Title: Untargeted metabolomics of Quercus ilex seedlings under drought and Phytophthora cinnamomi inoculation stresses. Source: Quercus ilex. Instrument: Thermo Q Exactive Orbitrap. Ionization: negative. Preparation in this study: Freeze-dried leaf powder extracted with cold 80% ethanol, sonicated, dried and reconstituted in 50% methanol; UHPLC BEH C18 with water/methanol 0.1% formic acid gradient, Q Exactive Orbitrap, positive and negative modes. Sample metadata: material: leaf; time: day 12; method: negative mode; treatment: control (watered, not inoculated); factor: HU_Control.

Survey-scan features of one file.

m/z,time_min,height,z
781.347,8.33,1.8e6,1
685.372,8.33,1.0e6,1
112.419,8.35,9.7e5,-
112.982,8.35,3.4e6,-
405.285,8.35,2.0e6,1
113.556,8.35,9.7e5,-
663.374,8.37,7.9e5,1
110.976,8.38,4.7e6,-
535.239,8.38,2.1e6,1
99.926,8.38,8.7e5,-
483.244,8.38,9.7e5,1
112.982,8.40,3.3e6,-
102.957,8.40,1.5e6,-
113.025,8.41,8.6e5,-
447.260,8.42,1.2e6,1
112.420,8.42,7.9e5,-
227.165,8.43,1.5e6,1
99.926,8.43,8.5e5,-
621.347,8.43,7.6e5,1
112.982,8.43,3.2e6,-
113.556,8.43,8.1e5,-
553.359,8.44,2.8e6,1
239.129,8.44,1.6e6,1
219.102,8.44,8.8e5,1
112.419,8.44,8.8e5,-
857.453,8.45,8.8e5,1
78.959,8.46,2.1e6,-
112.982,8.47,3.1e6,-
645.273,8.47,1.6e6,1
89.024,8.47,1.2e6,-
287.223,8.48,1.6e6,1
557.239,8.48,1.1e6,1
603.244,8.50,1.6e6,1
389.290,8.50,8.0e5,1
78.959,8.51,2.0e6,-
555.280,8.52,9.1e5,1
113.556,8.52,9.3e5,-
112.419,8.52,9.3e5,-
110.976,8.53,5.2e6,-
112.982,8.53,3.9e6,-
575.270,8.53,1.3e6,1
255.106,8.53,1.1e6,1
551.343,8.53,5.7e6,1
78.959,8.53,2.2e6,-
619.331,8.53,1.4e6,1
112.982,8.54,3.5e6,-
559.275,8.56,2.1e6,1
937.180,8.57,2.2e6,1
891.175,8.57,1.4e6,1
357.264,8.57,1.0e6,1
112.982,8.58,3.5e6,-
113.556,8.58,9.1e5,-
293.176,8.59,5.0e6,1
102.957,8.61,1.3e6,-
543.281,8.61,2.6e6,1
447.260,8.61,2.2e6,1
555.244,8.62,8.9e5,1
669.310,8.62,8.1e5,1
601.322,8.63,4.4e6,1
113.555,8.63,8.3e5,-
112.982,8.63,3.2e6,-
110.976,8.64,5.3e6,-
391.306,8.66,4.5e6,1
102.957,8.66,1.3e6,-
99.926,8.66,9.1e5,-
112.982,8.66,3.6e6,-
89.024,8.67,1.2e6,-
827.443,8.67,1.1e6,1
112.419,8.67,9.7e5,-
560.279,8.67,8.6e5,1
535.275,8.67,8.4e5,1
265.144,8.67,1.0e6,1
110.976,8.68,5.3e6,-
112.982,8.69,3.8e6,-
102.957,8.70,1.4e6,-
112.982,8.71,3.4e6,-
937.180,8.72,3.4e6,1
511.254,8.72,1.6e6,1
891.175,8.72,9.0e5,1
955.139,8.72,7.8e5,1
645.273,8.73,1.9e6,1
693.385,8.74,8.3e5,1
102.957,8.75,1.4e6,-
113.556,8.76,9.0e5,-
112.420,8.76,8.9e5,-
243.160,8.76,1.2e6,1
194.082,8.77,1.8e6,1
447.260,8.77,8.6e5,1
110.976,8.79,5.3e6,-
89.024,8.79,1.1e6,-
827.443,8.79,1.1e6,1
112.418,8.79,8.2e5,-
112.982,8.79,3.3e6,-
102.957,8.79,1.3e6,-
78.959,8.80,2.1e6,-
549.255,8.81,3.5e6,1
102.957,8.82,1.2e6,-
112.418,8.82,7.7e5,-
389.290,8.82,2.5e6,1
695.401,8.83,1.0e6,1
